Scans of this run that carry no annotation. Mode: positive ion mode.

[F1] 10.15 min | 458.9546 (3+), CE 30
133.086, 100%
177.112, 50%
221.138, 30%
117.054, 22%
199.125, 22%
193.049, 17%
102.067, 17%
243.151, 12%
124.080, 11%
155.099, 10%
229.651, 9%
205.107, 8%
131.070, 8%
438.274, 8%

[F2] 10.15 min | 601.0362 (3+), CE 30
133.086, 100%
177.112, 49%
221.138, 26%
589.358, 20%
131.070, 16%
199.125, 14%
147.065, 14%
589.692, 13%
229.651, 11%
243.151, 11%
601.038, 11%
251.664, 11%
175.096, 10%
124.080, 10%

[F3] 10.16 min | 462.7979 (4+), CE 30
133.086, 100%
177.112, 63%
221.138, 40%
199.125, 26%
243.151, 18%
155.099, 17%
251.665, 11%
265.165, 10%
146.094, 10%
229.651, 10%
270.840, 9%
285.516, 8%
283.175, 8%
273.677, 7%

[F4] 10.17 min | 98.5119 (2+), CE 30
81.070, 100%
68.163, 37%
79.055, 29%
68.159, 26%
57.935, 17%
113.963, 15%
131.974, 13%
70.066, 13%
55.055, 12%
57.034, 11%
72.938, 10%
87.004, 9%
53.039, 9%
116.994, 7%

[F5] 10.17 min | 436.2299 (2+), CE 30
237.076, 100%
89.060, 63%
193.049, 55%
133.086, 41%
149.023, 29%
110.036, 20%
177.112, 15%
87.044, 13%
238.079, 12%
73.029, 8%
88.023, 6%
194.052, 5%
281.101, 5%
80.055, 5%

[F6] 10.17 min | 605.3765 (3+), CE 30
133.086, 100%
177.112, 53%
221.138, 32%
199.125, 19%
243.151, 16%
229.652, 15%
251.665, 12%
265.164, 10%
155.099, 10%
207.639, 9%
273.678, 8%
283.175, 8%
131.070, 7%
146.094, 7%

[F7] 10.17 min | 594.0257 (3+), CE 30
133.086, 100%
177.112, 62%
221.138, 32%
199.125, 30%
155.099, 20%
124.080, 16%
243.151, 10%
146.094, 10%
283.175, 9%
131.070, 7%
164.104, 7%
168.107, 7%
265.164, 6%
175.096, 5%

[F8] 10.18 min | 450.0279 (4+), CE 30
133.086, 100%
177.112, 62%
221.138, 33%
199.125, 25%
124.081, 21%
155.099, 16%
146.094, 13%
243.152, 11%
414.299, 9%
283.175, 8%
168.107, 7%
164.104, 6%
265.164, 6%
327.201, 6%

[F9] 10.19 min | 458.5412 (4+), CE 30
133.086, 100%
177.112, 62%
221.138, 33%
237.076, 27%
193.049, 26%
199.125, 24%
243.151, 20%
155.099, 12%
229.651, 11%
251.664, 9%
265.164, 9%
146.093, 8%
283.175, 8%
149.023, 8%

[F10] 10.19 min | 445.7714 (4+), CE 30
133.086, 100%
177.112, 56%
237.075, 29%
124.080, 23%
199.125, 21%
221.138, 20%
155.099, 17%
193.049, 16%
146.094, 14%
283.175, 10%
149.023, 8%
238.079, 8%
168.107, 8%
164.104, 7%

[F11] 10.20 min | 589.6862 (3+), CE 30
133.086, 100%
177.112, 48%
221.138, 32%
199.125, 21%
124.080, 13%
131.070, 13%
243.151, 12%
155.099, 10%
175.096, 9%
129.054, 9%
283.175, 8%
146.094, 7%
229.651, 7%
265.165, 7%

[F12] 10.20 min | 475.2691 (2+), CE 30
193.049, 100%
237.075, 70%
89.060, 57%
133.086, 31%
149.023, 28%
177.112, 12%
87.044, 10%
73.029, 9%
194.053, 9%
110.036, 8%
238.079, 8%
696.436, 8%
740.463, 5%
679.413, 5%

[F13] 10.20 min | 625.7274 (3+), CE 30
133.086, 100%
177.112, 52%
221.138, 32%
620.053, 21%
199.125, 18%
620.388, 18%
229.652, 15%
625.728, 13%
251.664, 12%
243.151, 12%
155.099, 10%
273.677, 9%
614.378, 9%
620.721, 9%

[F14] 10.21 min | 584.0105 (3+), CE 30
133.086, 100%
177.112, 57%
221.138, 28%
199.125, 26%
124.081, 18%
155.099, 18%
131.070, 13%
146.094, 12%
175.097, 10%
243.152, 8%
168.107, 8%
283.175, 7%
164.104, 6%
129.054, 6%

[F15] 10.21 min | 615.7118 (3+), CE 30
133.086, 100%
177.112, 49%
221.138, 27%
604.035, 21%
615.714, 19%
604.367, 18%
199.125, 15%
131.070, 15%
147.065, 14%
251.665, 13%
229.652, 13%
243.151, 11%
610.039, 10%
175.096, 9%

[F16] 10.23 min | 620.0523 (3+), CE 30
133.086, 100%
177.112, 53%
221.138, 33%
199.125, 21%
243.151, 14%
229.652, 13%
251.665, 13%
265.164, 10%
155.099, 10%
273.678, 9%
207.638, 8%
131.070, 8%
283.175, 7%
146.094, 6%

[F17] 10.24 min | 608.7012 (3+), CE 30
133.086, 100%
177.112, 65%
221.138, 33%
199.125, 32%
155.099, 21%
146.094, 12%
243.151, 11%
283.175, 9%
131.070, 8%
168.107, 7%
164.104, 7%
265.165, 6%
175.096, 6%
327.202, 5%

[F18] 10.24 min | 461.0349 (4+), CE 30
133.086, 100%
177.112, 64%
221.138, 32%
193.049, 32%
199.125, 28%
237.076, 24%
155.099, 18%
243.151, 12%
146.094, 11%
149.023, 10%
265.165, 9%
283.175, 8%
168.107, 8%
199.627, 6%

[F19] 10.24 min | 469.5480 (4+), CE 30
133.086, 100%
177.112, 61%
221.138, 39%
199.125, 27%
243.151, 19%
155.099, 13%
265.164, 11%
146.094, 10%
229.652, 10%
251.665, 9%
283.175, 9%
207.639, 7%
131.070, 7%
221.640, 6%

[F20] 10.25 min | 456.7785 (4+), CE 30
133.086, 100%
177.112, 59%
237.076, 25%
199.125, 23%
221.138, 21%
155.099, 17%
146.094, 16%
193.049, 13%
283.175, 9%
149.023, 7%
131.070, 6%
168.107, 6%
327.202, 6%
175.097, 6%

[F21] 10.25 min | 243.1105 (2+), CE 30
88.039, 100%
73.029, 41%
62.990, 23%
86.990, 20%
58.996, 20%
127.021, 20%
55.055, 15%
334.184, 14%
234.597, 11%
81.070, 11%
99.026, 10%
68.371, 10%
105.000, 10%
55.018, 9%

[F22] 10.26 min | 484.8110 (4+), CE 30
177.112, 100%
221.138, 71%
199.125, 42%
243.151, 31%
251.664, 24%
155.099, 24%
265.164, 23%
146.094, 19%
229.651, 18%
270.840, 17%
273.678, 15%
283.174, 14%
285.515, 13%
207.638, 12%

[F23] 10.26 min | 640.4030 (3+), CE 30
133.086, 100%
177.112, 49%
221.138, 31%
634.729, 24%
635.063, 23%
640.404, 18%
229.652, 17%
199.125, 17%
243.151, 16%
251.665, 15%
635.396, 12%
155.099, 11%
273.678, 11%
207.638, 9%

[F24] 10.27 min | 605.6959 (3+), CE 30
133.086, 100%
177.112, 46%
221.139, 20%
131.070, 18%
147.065, 15%
605.699, 15%
199.125, 13%
191.091, 12%
594.019, 11%
175.097, 10%
129.055, 9%
155.099, 8%
235.118, 8%
134.089, 8%

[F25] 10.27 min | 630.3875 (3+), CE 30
133.086, 100%
177.112, 51%
630.389, 26%
221.139, 26%
618.710, 21%
619.043, 17%
199.125, 14%
131.070, 13%
155.099, 12%
147.065, 11%
243.151, 11%
175.096, 11%
624.713, 10%
229.652, 10%

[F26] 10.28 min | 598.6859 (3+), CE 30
133.086, 100%
177.112, 58%
221.138, 29%
199.125, 27%
124.080, 20%
131.070, 15%
155.099, 12%
146.094, 11%
175.096, 11%
243.151, 11%
168.107, 10%
283.175, 9%
265.164, 7%
129.054, 6%

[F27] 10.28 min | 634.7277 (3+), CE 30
133.086, 100%
177.112, 54%
221.138, 34%
199.125, 21%
229.651, 17%
243.151, 15%
251.664, 14%
207.639, 11%
273.677, 10%
265.164, 8%
155.099, 8%
283.175, 8%
327.200, 8%
131.070, 7%

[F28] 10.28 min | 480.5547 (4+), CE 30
133.086, 100%
177.112, 62%
221.138, 37%
199.125, 26%
243.151, 19%
237.076, 19%
193.049, 17%
155.099, 14%
265.164, 12%
229.652, 11%
146.094, 10%
283.175, 9%
251.665, 8%
207.639, 7%

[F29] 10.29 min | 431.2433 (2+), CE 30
110.036, 100%
89.060, 57%
133.086, 27%
193.049, 24%
281.102, 23%
325.128, 20%
414.219, 19%
273.133, 19%
369.154, 16%
295.147, 16%
237.075, 15%
88.023, 14%
317.160, 13%
251.120, 11%

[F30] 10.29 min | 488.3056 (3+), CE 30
133.086, 100%
193.049, 78%
237.076, 66%
177.112, 50%
149.023, 27%
221.138, 26%
117.054, 18%
199.125, 18%
102.067, 16%
243.151, 13%
124.081, 12%
229.652, 11%
155.099, 9%
110.036, 9%

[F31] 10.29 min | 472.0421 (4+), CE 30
133.086, 100%
177.112, 62%
221.138, 32%
199.125, 25%
155.099, 16%
243.151, 14%
146.094, 12%
283.175, 9%
164.104, 8%
265.164, 7%
221.640, 7%
168.107, 7%
134.089, 6%
131.070, 6%

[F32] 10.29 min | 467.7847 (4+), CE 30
133.086, 100%
177.112, 60%
221.138, 23%
199.125, 20%
155.099, 18%
146.094, 15%
237.076, 11%
193.049, 10%
283.175, 9%
168.107, 8%
243.151, 7%
134.089, 6%
327.201, 6%
281.102, 6%

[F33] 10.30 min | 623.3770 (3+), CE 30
133.086, 100%
177.112, 66%
221.138, 40%
199.125, 32%
155.099, 21%
243.151, 13%
146.094, 12%
283.175, 9%
131.070, 8%
265.165, 8%
168.107, 8%
175.096, 7%
164.104, 6%
327.203, 5%

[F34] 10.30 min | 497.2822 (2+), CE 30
193.049, 100%
237.076, 78%
89.060, 61%
133.086, 35%
149.023, 27%
177.112, 13%
87.044, 11%
73.029, 10%
110.036, 10%
238.079, 9%
194.053, 8%
740.463, 8%
784.490, 7%
221.138, 6%

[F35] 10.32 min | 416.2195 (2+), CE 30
110.036, 100%
89.060, 47%
103.039, 31%
193.049, 31%
325.128, 24%
281.102, 24%
68.340, 21%
369.155, 20%
133.086, 18%
273.134, 15%
237.076, 14%
295.146, 14%
103.075, 12%
251.119, 12%

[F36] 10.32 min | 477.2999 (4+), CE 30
133.086, 100%
177.112, 61%
221.138, 29%
199.125, 19%
155.099, 13%
243.151, 11%
146.093, 9%
229.651, 8%
265.164, 8%
175.097, 8%
283.175, 8%
134.089, 7%
251.664, 7%
168.106, 6%

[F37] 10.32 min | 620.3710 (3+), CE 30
133.086, 100%
177.112, 50%
221.138, 22%
620.372, 19%
131.070, 18%
147.065, 14%
175.096, 13%
199.125, 12%
191.091, 11%
608.694, 11%
609.027, 10%
235.117, 10%
243.151, 9%
614.698, 9%

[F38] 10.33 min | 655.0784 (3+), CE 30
177.112, 100%
649.404, 59%
221.138, 58%
649.738, 49%
655.080, 43%
251.664, 38%
229.652, 32%
199.125, 30%
243.151, 30%
650.073, 25%
273.677, 22%
207.638, 20%
155.099, 20%
643.730, 18%

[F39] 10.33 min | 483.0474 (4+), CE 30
133.086, 100%
177.112, 58%
221.138, 33%
199.125, 24%
465.287, 19%
155.099, 16%
146.094, 14%
243.151, 14%
193.049, 12%
237.076, 10%
283.175, 9%
265.164, 8%
168.107, 8%
221.640, 6%

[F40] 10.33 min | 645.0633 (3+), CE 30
133.086, 100%
177.112, 55%
221.138, 31%
633.719, 31%
645.064, 23%
633.384, 22%
639.722, 18%
229.652, 16%
147.065, 15%
199.125, 15%
251.665, 14%
634.052, 13%
243.151, 12%
175.096, 11%

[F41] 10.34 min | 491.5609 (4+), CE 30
177.112, 100%
221.138, 68%
199.125, 46%
243.151, 33%
155.099, 23%
265.164, 22%
229.652, 21%
146.094, 15%
251.664, 14%
283.175, 14%
207.638, 12%
285.515, 11%
273.677, 11%
221.640, 11%

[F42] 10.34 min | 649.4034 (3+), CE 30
177.112, 100%
221.138, 69%
199.125, 42%
243.151, 30%
251.664, 30%
229.652, 30%
155.099, 19%
273.678, 19%
207.639, 18%
265.164, 17%
283.175, 17%
175.096, 13%
295.691, 12%
134.089, 11%

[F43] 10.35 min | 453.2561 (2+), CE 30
110.036, 100%
89.060, 59%
133.086, 29%
281.102, 22%
193.049, 20%
317.159, 19%
325.128, 18%
436.229, 16%
339.173, 13%
237.076, 13%
88.023, 13%
369.154, 12%
295.146, 12%
110.538, 11%

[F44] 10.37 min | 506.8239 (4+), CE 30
177.112, 100%
221.138, 63%
199.125, 39%
243.151, 28%
155.099, 23%
265.164, 18%
251.665, 17%
229.652, 16%
146.094, 15%
273.677, 13%
270.840, 12%
285.515, 12%
283.174, 12%
207.639, 11%

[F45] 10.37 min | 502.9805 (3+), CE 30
133.086, 100%
177.112, 49%
221.138, 30%
193.049, 24%
237.076, 23%
199.125, 20%
117.054, 16%
124.080, 14%
243.151, 14%
155.099, 11%
229.651, 8%
131.070, 8%
265.164, 8%
149.023, 7%

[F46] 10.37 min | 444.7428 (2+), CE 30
110.036, 100%
89.060, 58%
193.049, 26%
281.102, 26%
133.086, 25%
325.128, 20%
88.023, 18%
369.154, 17%
295.146, 17%
317.159, 17%
237.075, 13%
273.133, 12%
110.538, 12%
149.023, 11%

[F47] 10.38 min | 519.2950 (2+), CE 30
193.049, 100%
237.075, 76%
89.060, 57%
133.086, 32%
149.023, 26%
110.036, 14%
177.112, 11%
87.044, 11%
194.053, 8%
238.079, 8%
73.029, 7%
784.487, 7%
510.782, 6%
828.517, 6%

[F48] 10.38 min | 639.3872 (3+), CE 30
133.086, 100%
177.112, 52%
221.138, 30%
199.125, 16%
243.151, 14%
229.651, 11%
251.664, 10%
175.096, 9%
265.164, 9%
155.099, 9%
258.654, 9%
147.065, 8%
236.641, 8%
273.678, 8%

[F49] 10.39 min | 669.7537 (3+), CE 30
177.112, 100%
664.080, 68%
221.138, 59%
669.755, 56%
664.413, 47%
199.125, 35%
229.651, 32%
251.664, 31%
243.151, 28%
664.748, 26%
273.677, 25%
155.099, 19%
265.164, 17%
207.638, 17%

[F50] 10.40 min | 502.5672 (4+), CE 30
177.112, 100%
221.138, 64%
237.076, 62%
193.049, 54%
199.125, 45%
243.151, 33%
155.099, 24%
229.651, 20%
265.164, 20%
251.664, 16%
149.023, 16%
146.094, 14%
283.175, 14%
273.678, 11%

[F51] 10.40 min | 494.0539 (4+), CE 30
177.112, 100%
221.138, 58%
199.125, 45%
155.099, 27%
243.151, 20%
146.094, 20%
265.164, 16%
283.175, 14%
168.107, 12%
221.640, 10%
164.104, 9%
199.627, 9%
327.201, 9%
175.096, 8%

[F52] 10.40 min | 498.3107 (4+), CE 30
177.112, 100%
221.138, 57%
199.125, 42%
243.151, 26%
155.099, 23%
265.165, 19%
237.076, 18%
146.094, 16%
229.651, 14%
283.175, 13%
251.665, 12%
281.102, 11%
168.106, 10%
193.049, 10%

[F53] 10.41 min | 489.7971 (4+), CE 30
177.112, 100%
221.138, 38%
199.125, 37%
155.099, 32%
146.094, 24%
168.107, 17%
237.076, 17%
283.175, 15%
193.049, 13%
175.096, 11%
327.201, 10%
243.151, 9%
164.104, 9%
265.164, 8%

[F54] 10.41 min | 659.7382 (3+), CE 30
177.112, 100%
221.138, 47%
659.740, 45%
654.397, 43%
199.125, 29%
654.064, 29%
251.664, 25%
229.652, 21%
243.151, 19%
648.391, 17%
175.096, 17%
273.678, 16%
654.732, 16%
147.065, 16%

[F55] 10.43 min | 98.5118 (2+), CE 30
81.070, 100%
68.287, 47%
79.054, 32%
57.935, 15%
70.065, 14%
113.964, 9%
57.034, 8%
98.512, 8%
72.937, 7%
85.978, 7%
161.445, 7%
55.055, 7%
186.543, 7%

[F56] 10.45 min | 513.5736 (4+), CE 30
177.112, 100%
221.138, 64%
199.125, 40%
243.151, 32%
265.165, 20%
229.652, 20%
251.664, 20%
155.099, 19%
146.094, 14%
273.678, 13%
270.840, 13%
207.639, 13%
283.175, 12%
285.516, 12%

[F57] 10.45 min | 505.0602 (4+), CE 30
177.112, 100%
237.076, 72%
221.138, 60%
199.125, 45%
193.049, 43%
155.099, 28%
243.151, 24%
146.094, 21%
265.164, 16%
238.079, 15%
283.175, 15%
149.023, 14%
168.107, 13%
175.096, 10%

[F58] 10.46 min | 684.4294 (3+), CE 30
177.112, 100%
221.138, 60%
679.089, 59%
678.755, 47%
684.434, 45%
251.664, 32%
229.652, 29%
679.422, 27%
199.125, 27%
273.678, 26%
243.151, 25%
486.264, 22%
207.638, 20%
155.099, 18%

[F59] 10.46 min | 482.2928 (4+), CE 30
464.281, 100%
339.266, 13%
465.287, 12%
133.086, 10%
251.055, 7%
208.064, 7%
201.164, 7%
337.252, 6%
177.112, 6%
321.256, 6%
215.180, 6%
193.049, 5%
175.148, 4%
237.076, 4%

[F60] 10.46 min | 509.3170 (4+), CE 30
177.112, 100%
221.138, 65%
199.125, 44%
243.151, 28%
155.099, 24%
265.164, 20%
146.094, 19%
237.075, 19%
193.049, 14%
251.664, 14%
229.652, 14%
283.175, 13%
175.096, 12%
168.107, 12%

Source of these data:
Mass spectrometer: Thermo Scientific Q Exactive Plus
